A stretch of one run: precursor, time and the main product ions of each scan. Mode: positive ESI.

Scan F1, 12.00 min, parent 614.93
质荷比;相对强度
81.15;7
89.15;14
95.18;10
109.21;4
121.22;7
133.22;14
135.25;10
149.28;5
167.31;6
173.55;22
233.46;20
243.45;5
261.48;8
279.51;8
353.62;100
354.62;22
415.67;9
475.16;2
500.37;2
579.86;55
580.86;24
615.09;5

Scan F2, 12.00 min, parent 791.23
质荷比;相对强度
128.27;3
159.21;2
173.54;13
173.55;6
184.26;3
234.38;27
252.41;7
311.57;4
313.58;20
314.59;3
326.52;18
327.52;4
386.85;3
534.73;5
535.73;3
564.94;5
564.99;100
565.99;52
575.97;6
576.96;4
791.23;14
791.37;6

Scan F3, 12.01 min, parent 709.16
质荷比;相对强度
95.18;6
97.20;13
107.19;6
125.22;16
173.54;21
189.30;13
203.33;22
227.35;18
235.44;7
245.38;14
259.41;82
260.42;9
271.50;24
309.55;10
327.58;100
328.58;25
479.82;8
480.82;6
497.84;5
510.86;3
511.87;100
512.88;40

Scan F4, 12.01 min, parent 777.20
质荷比;相对强度
95.18;2
133.22;2
144.94;2
152.48;2
173.53;4
173.54;20
173.56;4
184.26;9
220.35;38
238.38;10
294.46;7
312.49;23
313.49;5
313.58;20
314.59;5
352.92;3
401.06;3
442.69;3
520.70;6
550.96;100
551.96;53
777.20;21

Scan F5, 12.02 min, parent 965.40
质荷比;相对强度
123.37;6
131.71;7
142.56;7
151.37;7
155.22;67
156.23;8
173.54;100
173.55;15
220.79;11
238.92;8
241.35;26
245.43;9
256.93;7
264.90;9
300.01;11
313.58;22
327.47;11
344.05;8
345.50;10
418.62;9
950.62;10
965.62;9

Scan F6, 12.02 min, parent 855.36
质荷比;相对强度
121.22;10
139.25;9
173.54;100
203.33;10
241.38;48
242.39;17
259.41;65
260.42;13
311.57;52
312.57;26
313.58;13
323.77;8
463.23;8
482.86;10
495.86;55
496.86;44
511.79;11
543.17;8
664.65;8
820.31;9
855.36;13
855.45;13

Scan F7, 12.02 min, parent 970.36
质荷比;相对强度
146.84;26
146.86;27
146.87;24
173.54;42
214.71;24
281.38;100
299.73;26
311.57;29
313.58;72
314.59;25
323.94;23
371.22;24
395.37;24
419.21;26
453.62;41
495.62;26
539.74;51
672.17;27
799.12;35
807.69;29
970.36;46
970.64;59

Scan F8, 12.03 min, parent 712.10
质荷比;相对强度
95.18;1
109.21;2
137.18;43
138.19;2
173.54;8
173.55;1
221.35;2
243.33;1
259.41;2
311.57;2
415.68;2
415.72;16
416.72;4
433.71;5
434.71;2
443.63;13
444.63;3
486.90;3
509.78;16
510.78;5
712.10;100
712.25;45

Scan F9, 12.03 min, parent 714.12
质荷比;相对强度
125.22;1
127.17;1
137.05;1
137.18;3
173.54;4
243.33;1
277.06;1
288.35;1
303.01;1
313.59;1
364.02;1
417.73;1
443.63;8
444.64;2
511.80;18
512.80;6
551.91;1
714.12;100
714.26;4

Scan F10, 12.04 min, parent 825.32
质荷比;相对强度
107.19;4
125.22;5
135.21;4
142.26;3
152.26;3
153.24;4
170.29;51
171.29;6
188.31;2
189.30;3
227.35;3
244.40;19
245.40;3
313.58;45
314.59;14
482.86;100
483.87;54
500.89;4
501.90;3

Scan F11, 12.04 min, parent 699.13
质荷比;相对强度
81.15;9
85.11;12
91.13;9
95.18;13
97.12;8
109.21;8
121.22;16
135.25;14
137.18;14
145.19;13
149.28;8
163.22;14
173.55;9
247.49;41
265.52;92
266.52;19
283.54;13
339.63;100
340.63;26
357.65;99
358.66;29
699.22;21

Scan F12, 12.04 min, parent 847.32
质荷比;相对强度
94.15;2
94.15;2
94.26;2
94.26;2
173.54;2
210.32;3
311.57;1
313.58;2
347.44;2
403.78;1
405.54;1
428.61;2
497.80;5
498.81;2
590.83;8
591.83;3
660.02;18
661.02;15
685.11;4
686.11;5
837.51;1
847.32;100

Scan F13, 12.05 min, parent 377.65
质荷比;相对强度
67.12;21
69.14;44
71.16;30
81.15;49
83.17;43
95.18;51
97.20;42
109.21;39
111.23;23
123.24;28
133.23;23
173.54;35
245.47;69
263.50;91
299.55;44
377.65;100
377.73;11
377.76;7
377.79;13

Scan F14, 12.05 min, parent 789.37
质荷比;相对强度
128.27;100
129.27;6
142.30;9
169.68;2
173.52;2
173.53;7
173.55;13
197.44;2
203.24;2
209.06;2
262.62;2
266.47;3
272.46;4
290.48;5
313.58;16
314.59;4
416.01;2
481.87;3
627.16;9
628.16;4
789.37;67

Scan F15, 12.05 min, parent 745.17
质荷比;相对强度
95.18;9
97.20;8
125.22;17
173.55;22
189.30;12
203.33;23
227.35;14
235.44;9
245.38;8
259.41;90
260.42;11
309.55;16
313.58;8
345.56;12
363.59;100
364.59;26
493.84;7
529.85;12
530.86;5
547.88;71
548.89;31
745.16;7

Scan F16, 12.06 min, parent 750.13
质荷比;相对强度
173.54;23
183.28;2
193.33;3
222.92;2
225.33;2
311.57;9
420.89;2
443.63;16
444.63;4
506.96;2
511.80;32
512.80;10
523.93;7
553.92;4
671.07;2
712.10;4
712.26;2
714.12;100
715.12;53
750.13;99
750.19;4

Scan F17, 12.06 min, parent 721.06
质荷比;相对强度
121.22;7
141.23;6
146.85;10
146.86;6
149.24;7
155.22;100
156.23;6
173.54;10
184.26;10
241.35;19
253.40;6
259.38;6
269.41;7
311.57;14
327.47;7
495.86;11
505.86;6
523.89;34
524.89;11
654.13;6
715.54;6
721.16;9

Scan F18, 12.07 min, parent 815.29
质荷比;相对强度
95.18;2
109.21;2
125.18;3
143.21;14
161.24;5
173.54;14
199.29;21
217.32;52
218.33;9
313.58;100
314.59;31
455.79;93
456.79;41
600.03;2
815.41;2

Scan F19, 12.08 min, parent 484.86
质荷比;相对强度
71.16;18
73.14;4
83.17;6
85.19;20
87.13;4
89.15;100
117.21;6
133.22;61
173.54;22
177.29;23
217.36;4
229.44;11
273.51;9
283.46;8
313.58;15
327.53;23
466.87;7
467.82;70
468.83;17
484.75;3
484.86;14
484.90;37

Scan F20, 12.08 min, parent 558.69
质荷比;相对强度
114.19;18
173.55;16
223.28;41
225.27;14
227.25;20
262.38;16
279.37;21
280.37;28
285.29;37
299.36;24
355.42;40
356.42;16
357.40;80
358.40;37
359.38;100
360.39;41
371.47;27
372.47;17
398.47;12
415.45;11
419.41;12
558.91;17

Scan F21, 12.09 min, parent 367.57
质荷比;相对强度
67.12;13
69.14;15
81.15;11
89.12;19
95.18;18
97.20;11
109.21;13
123.24;12
135.25;11
147.26;11
165.29;9
173.54;26
173.55;10
197.79;7
217.41;16
233.27;10
235.44;21
327.40;45
367.57;17
367.61;100
367.66;14
367.73;72

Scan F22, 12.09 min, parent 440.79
质荷比;相对强度
71.16;20
85.19;19
89.15;92
114.17;7
117.21;4
130.22;11
133.22;56
142.19;9
173.54;40
174.25;21
177.29;21
226.44;4
229.44;11
239.39;11
272.11;3
273.51;5
283.46;30
423.75;100
424.76;19
437.22;2
440.80;7

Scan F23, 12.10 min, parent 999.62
质荷比;相对强度
173.54;70
267.42;10
269.44;7
273.46;13
291.48;10
313.58;100
314.59;32
324.90;7
467.84;11
468.84;13
505.89;7
506.90;10
507.91;29
508.91;25
523.92;7
587.04;9
604.06;25
605.07;39
622.09;29
623.09;55
785.31;16
962.43;8

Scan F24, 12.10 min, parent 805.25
质荷比;相对强度
146.85;3
248.41;28
249.42;5
266.44;12
282.38;2
313.58;15
322.52;3
340.55;15
341.55;4
548.76;4
562.01;2
579.02;100
580.02;52
805.26;16
805.39;3

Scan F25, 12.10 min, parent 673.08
质荷比;相对强度
81.15;6
85.11;18
85.19;5
89.15;4
91.13;6
95.18;11
97.12;6
97.20;8
109.21;10
127.16;12
133.22;5
145.19;9
163.22;16
173.54;25
189.30;6
239.47;24
313.58;100
314.59;24
331.61;55
332.62;14
483.85;38
484.85;17

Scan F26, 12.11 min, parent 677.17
质荷比;相对强度
81.15;4
109.21;4
125.22;4
173.54;12
173.55;12
195.20;4
216.41;12
227.35;8
245.38;10
254.54;6
266.55;17
284.58;18
309.55;11
464.91;5
479.81;9
480.82;5
482.94;100
483.94;36
500.96;63
501.97;16
505.90;4
659.14;4

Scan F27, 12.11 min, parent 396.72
质荷比;相对强度
67.02;3
71.16;28
73.14;7
83.17;5
85.19;27
89.15;100
95.18;5
97.20;5
109.21;5
130.22;11
133.22;60
151.25;5
173.54;15
177.29;12
192.81;3
229.44;10
239.39;34
273.51;5
379.68;90
380.69;19
396.67;4
396.80;4

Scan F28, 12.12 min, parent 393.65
质荷比;相对强度
89.15;2
95.18;1
109.21;1
164.82;1
173.54;11
195.32;4
393.62;3
393.65;100

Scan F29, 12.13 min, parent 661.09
质荷比;相对强度
97.20;3
107.19;5
125.22;6
135.21;5
142.26;6
152.26;3
153.24;6
170.29;65
171.29;5
173.54;3
188.31;3
189.30;3
227.35;3
244.40;20
311.57;50
312.57;9
480.84;100
481.85;33
498.87;2

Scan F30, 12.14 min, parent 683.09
质荷比;相对强度
173.54;2
210.32;7
311.57;1
428.61;5
429.62;1
495.78;17
496.79;5
520.88;1
682.96;1
683.09;100

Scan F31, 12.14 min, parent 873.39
质荷比;相对强度
95.18;3
109.21;10
155.26;18
156.27;3
173.29;17
173.54;3
174.29;2
229.37;10
239.47;2
257.39;10
275.42;79
276.43;17
313.58;100
314.59;37
468.84;3
495.86;6
496.86;6
513.89;66
514.89;56
531.92;3
532.92;3
838.33;2

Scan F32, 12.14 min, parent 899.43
质荷比;相对强度
135.25;6
163.27;16
173.27;9
173.54;8
173.55;36
181.30;11
191.30;12
227.35;10
265.41;35
266.41;11
283.43;66
284.44;24
301.46;44
302.47;11
313.58;83
314.59;41
521.90;59
522.90;51
539.93;100
540.93;87
673.17;7
674.18;8

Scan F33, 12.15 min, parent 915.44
质荷比;相对强度
109.21;5
144.44;5
161.26;6
173.53;9
173.54;48
173.55;10
179.28;11
197.31;11
215.34;6
243.36;5
313.58;100
314.59;39
316.84;5
317.47;67
318.48;12
396.00;6
538.91;6
551.81;5
555.94;64
556.94;58
618.05;5
727.84;5

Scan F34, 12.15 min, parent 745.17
质荷比;相对强度
95.18;8
97.20;14
125.22;21
173.54;30
189.30;14
203.33;25
227.35;26
235.44;9
245.38;12
259.41;89
260.42;15
309.55;13
313.58;10
345.56;14
363.59;100
364.59;21
483.85;7
493.84;6
529.86;7
547.88;81
548.89;37
745.16;6

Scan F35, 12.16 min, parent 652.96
质荷比;相对强度
81.15;15
95.18;14
109.21;10
173.54;29
175.32;7
245.47;44
246.47;9
263.50;72
264.50;15
299.51;9
337.61;26
355.64;38
356.64;9
373.62;25
374.62;8
391.65;100
392.65;20
409.68;7
455.78;8
481.88;5
617.89;39
618.89;12

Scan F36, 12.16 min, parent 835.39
质荷比;相对强度
146.85;11
173.54;12
229.37;14
267.42;18
269.44;10
291.48;22
311.57;100
312.57;28
313.58;25
366.60;12
505.89;30
506.90;16
602.04;34
603.05;32
606.08;13
620.07;37
621.07;38
768.29;23
769.29;11
783.29;20
803.37;18
804.37;19

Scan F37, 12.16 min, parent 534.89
质荷比;相对强度
81.15;19
95.18;21
109.21;18
121.22;10
123.24;13
149.28;9
163.31;9
173.54;11
175.32;9
245.47;62
246.47;18
263.50;100
264.50;24
337.61;46
338.61;16
355.64;17
481.83;2
534.84;2

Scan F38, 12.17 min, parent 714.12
质荷比;相对强度
95.18;1
96.44;1
134.85;1
137.18;1
173.52;1
173.54;3
173.55;5
182.58;1
225.33;1
227.35;1
228.98;1
243.32;1
313.59;3
443.63;11
444.63;2
511.80;17
512.80;6
542.96;1
560.99;1
594.00;1
714.12;100
714.26;4

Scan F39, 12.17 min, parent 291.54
质荷比;相对强度
57.13;45
71.16;41
85.19;31
89.15;100
93.16;9
105.17;7
107.19;8
121.22;9
133.22;19
146.84;7
146.84;9
146.85;6
146.86;6
147.26;6
151.25;41
157.71;5
173.54;7
204.28;6
251.30;22
291.48;8
291.53;9

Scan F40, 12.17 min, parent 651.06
质荷比;相对强度
95.18;3
97.16;2
97.20;2
121.22;3
125.18;4
135.25;3
143.21;20
161.24;4
173.54;20
184.26;8
199.29;23
217.32;60
218.33;5
237.46;3
311.57;100
312.57;20
453.77;68
454.78;22

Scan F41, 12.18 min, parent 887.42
质荷比;相对强度
109.21;8
133.23;17
151.26;13
173.53;6
173.54;37
173.55;8
179.28;8
197.31;5
215.34;16
253.39;17
271.42;36
272.43;14
289.45;42
290.46;8
313.58;89
314.59;34
454.81;4
509.89;8
527.92;100
528.92;82
754.74;5
887.52;6

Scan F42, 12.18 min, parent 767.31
质荷比;相对强度
85.26;2
85.26;2
173.55;4
274.49;17
275.49;2
292.52;5
311.57;2
313.58;19
314.59;4
348.60;5
366.63;9
367.63;2
605.09;79
606.10;42
767.31;100

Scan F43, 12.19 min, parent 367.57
质荷比;相对强度
69.14;40
81.15;33
83.17;18
89.12;100
91.12;6
95.18;48
97.20;20
109.21;28
121.22;22
133.23;18
135.25;19
137.23;16
173.54;17
184.19;5
217.41;49
220.76;5
235.44;42
299.50;21
327.40;29
335.51;24
367.57;41
367.66;76

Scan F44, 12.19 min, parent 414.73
质荷比;相对强度
109.21;2
136.20;67
137.20;3
173.54;3
414.67;2
414.73;100

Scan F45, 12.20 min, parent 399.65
质荷比;相对强度
83.17;17
99.08;14
101.20;16
142.26;7
143.15;15
173.54;17
199.27;100
200.27;7
201.98;3
225.31;4
271.42;9
296.59;6
299.46;71
300.46;9
308.60;4
324.47;4
359.55;11
367.79;3
399.62;5
399.65;29
399.71;13
399.78;22

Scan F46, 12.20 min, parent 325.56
质荷比;相对强度
67.12;11
69.10;3
71.16;12
81.15;12
85.11;5
95.18;42
109.21;20
119.20;13
123.20;11
133.23;10
137.23;29
151.26;32
155.26;56
173.54;11
177.30;11
234.13;5
244.13;3
262.15;4
275.47;37
293.50;100
307.53;15

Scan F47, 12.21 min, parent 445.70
质荷比;相对强度
81.15;2
109.21;2
121.22;2
133.23;2
146.85;3
146.86;2
147.26;2
173.54;3
185.30;6
189.20;3
195.88;2
277.49;2
301.44;6
312.61;2
333.46;11
334.47;3
445.64;3
445.66;4
445.70;100
445.72;3
445.75;8
445.86;12

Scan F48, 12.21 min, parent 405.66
质荷比;相对强度
67.12;8
71.16;18
81.15;6
100.81;5
107.99;5
109.21;28
109.83;5
118.01;6
125.22;5
127.24;37
149.17;100
149.53;5
150.18;9
167.20;10
173.54;57
184.11;5
203.12;6
211.18;5
304.36;5
405.63;10
405.66;18
405.79;19

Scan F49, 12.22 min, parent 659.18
质荷比;相对强度
87.13;4
89.15;29
95.18;4
101.16;5
107.19;4
133.22;24
142.26;6
160.29;6
173.53;4
173.54;29
173.55;8
177.29;11
196.33;7
229.37;17
313.58;27
427.74;5
449.27;4
459.74;19
460.74;5
467.84;17
641.15;10
659.18;100

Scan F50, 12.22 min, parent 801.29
质荷比;相对强度
95.18;2
111.19;4
129.22;8
173.54;16
185.30;2
203.33;33
204.33;3
239.47;7
313.58;100
314.59;24
331.61;3
441.80;78
441.83;3
442.80;31
459.82;4
460.83;3
576.02;2
801.32;3

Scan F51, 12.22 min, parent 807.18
质荷比;相对强度
91.73;4
95.39;4
104.03;4
107.20;5
109.21;5
118.37;5
141.93;9
143.19;5
155.22;88
156.23;15
158.14;6
173.54;88
192.36;7
241.35;18
305.75;7
311.57;25
313.58;13
506.23;7
580.30;8
610.00;12
661.02;12
807.26;100

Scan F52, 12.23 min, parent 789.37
质荷比;相对强度
95.18;8
140.25;29
146.84;10
146.85;7
173.54;11
214.36;19
232.38;30
282.92;7
313.58;47
314.59;9
320.73;7
435.63;7
452.82;11
470.85;81
471.85;35
481.77;9
537.81;8
633.06;20
634.07;14
719.01;7
756.59;7
789.37;100

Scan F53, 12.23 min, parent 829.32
质荷比;相对强度
95.18;2
111.19;4
157.24;9
173.54;3
175.27;16
176.27;2
213.32;52
214.33;8
231.35;66
232.36;11
239.47;2
313.58;100
314.59;31
469.82;97
470.82;58

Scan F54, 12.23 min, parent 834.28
质荷比;相对强度
92.81;2
173.54;3
173.55;5
267.42;4
311.57;17
313.58;3
347.44;3
405.54;2
415.57;3
465.82;2
497.80;4
503.87;5
505.89;4
577.78;7
578.79;3
602.04;7
620.07;7
660.02;17
661.02;10
672.06;7
673.07;4
834.28;100

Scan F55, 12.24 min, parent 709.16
质荷比;相对强度
95.18;8
109.21;15
155.26;9
173.29;24
173.54;17
189.30;9
203.33;10
227.35;16
229.37;8
257.39;9
259.41;36
275.42;67
311.57;79
312.57;17
327.58;46
328.58;9
465.82;4
493.84;6
497.84;7
511.87;100
512.88;37
529.90;2

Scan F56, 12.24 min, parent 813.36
质荷比;相对强度
173.54;4
173.55;10
288.48;19
289.49;5
306.51;15
307.51;3
313.58;17
314.59;2
362.59;6
380.62;14
381.62;3
601.06;2
619.09;100
620.09;67
651.14;3
652.15;2
781.30;42
782.31;37
813.36;32

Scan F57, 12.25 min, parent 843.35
质荷比;相对强度
109.21;6
173.54;5
239.47;5
245.38;22
286.46;22
304.49;6
311.57;4
313.58;100
314.59;29
355.64;5
360.57;6
378.60;13
379.61;5
465.82;9
466.82;6
483.85;30
484.85;20
617.07;50
618.07;67
843.31;15
843.37;12
843.46;5

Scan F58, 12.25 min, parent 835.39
质荷比;相对强度
173.54;20
173.55;48
229.37;16
267.42;20
311.57;87
312.57;24
313.58;15
327.58;10
465.82;14
498.80;10
503.87;19
504.88;12
505.89;23
506.89;14
602.04;30
603.05;27
620.07;26
621.07;24
660.02;11
661.02;13
662.02;10
835.28;100

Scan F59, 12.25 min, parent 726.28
质荷比;相对强度
105.82;2
107.19;3
109.21;3
125.22;3
137.18;88
138.19;4
173.54;14
173.55;6
273.40;7
279.51;2
311.57;3
313.58;24
395.63;3
415.69;3
415.72;33
416.72;10
447.74;9
511.87;12
537.91;6
686.12;5
726.13;14
726.28;100

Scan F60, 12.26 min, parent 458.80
质荷比;相对强度
69.14;5
81.15;6
83.17;6
91.57;5
95.18;9
109.21;33
127.24;17
135.25;7
146.85;6
146.86;6
155.26;100
173.29;5
173.54;7
223.43;22
251.45;39
252.45;6
269.48;58
270.48;10
458.75;9
458.82;12
458.85;16
458.89;8

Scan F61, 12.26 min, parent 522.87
质荷比;相对强度
86.18;10
104.21;67
105.21;3
125.12;4
173.54;5
184.26;100
185.26;5
258.37;2
339.63;2
504.85;9
505.85;4
522.87;57

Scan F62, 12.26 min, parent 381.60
质荷比;相对强度
69.14;77
81.15;75
83.17;72
95.18;100
97.20;70
107.19;31
109.21;46
109.97;7
121.22;36
133.23;31
135.25;32
173.54;31
212.20;7
245.47;42
263.50;33
327.56;66
359.38;30
363.57;57
381.60;42
381.76;11

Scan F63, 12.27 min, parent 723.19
质荷比;相对强度
83.17;6
91.15;7
93.16;6
133.23;24
151.26;16
161.26;7
173.54;18
179.29;11
215.34;14
253.40;20
271.42;41
272.43;7
289.45;46
311.57;84
312.57;13
313.59;6
507.87;9
508.88;4
525.90;100
526.86;6
526.91;49
562.01;17

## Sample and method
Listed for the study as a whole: Synechococcus, environmental samples
Mass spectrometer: Orbitrap ID-X
Material: algal extract
Method: Orbitrap ID-X, positive mode, MS2
Extract: PPL solid-phase extraction
Data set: DOM Interlab-LCMS 2021 - lab13
